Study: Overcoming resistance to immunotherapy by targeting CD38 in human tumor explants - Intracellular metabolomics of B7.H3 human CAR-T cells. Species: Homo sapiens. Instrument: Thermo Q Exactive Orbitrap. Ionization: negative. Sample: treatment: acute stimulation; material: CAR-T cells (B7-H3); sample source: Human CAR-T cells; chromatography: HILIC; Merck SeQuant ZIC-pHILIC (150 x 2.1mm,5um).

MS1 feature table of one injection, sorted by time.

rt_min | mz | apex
3.89 | 146.036 | 5.3e5
3.89 | 124.051 | 5.2e5
3.89 | 255.099 | 5.2e5
3.89 | 149.046 | 5.2e5
3.89 | 135.067 | 5.0e5
3.89 | 190.073 | 4.5e5
3.89 | 173.957 | 4.5e5
3.89 | 247.045 | 4.5e5
3.89 | 203.093 | 4.4e5
3.89 | 138.067 | 4.4e5
3.89 | 204.051 | 4.3e5
3.89 | 241.084 | 4.3e5
3.89 | 193.073 | 4.1e5
3.89 | 213.089 | 4.1e5
3.89 | 230.104 | 4.0e5
3.89 | 116.025 | 3.8e5
3.89 | 191.057 | 3.7e5
3.89 | 226.073 | 3.6e5
3.89 | 237.089 | 3.6e5
3.89 | 158.047 | 3.6e5
3.89 | 160.063 | 3.6e5
3.89 | 180.077 | 3.5e5
3.89 | 110.036 | 3.4e5
3.89 | 176.046 | 3.4e5
3.89 | 161.083 | 3.4e5
3.89 | 174.078 | 3.3e5
3.89 | 158.036 | 3.3e5
3.89 | 108.056 | 3.3e5
3.89 | 218.068 | 3.3e5
3.89 | 159.031 | 3.2e5
3.89 | 135.020 | 3.1e5
3.89 | 242.104 | 3.0e5
3.89 | 190.062 | 3.0e5
3.89 | 182.093 | 2.9e5
3.89 | 203.057 | 2.8e5
3.89 | 267.099 | 2.8e5
3.89 | 213.078 | 2.7e5
3.89 | 215.093 | 2.5e5
3.89 | 253.083 | 2.5e5
3.89 | 264.099 | 2.5e5
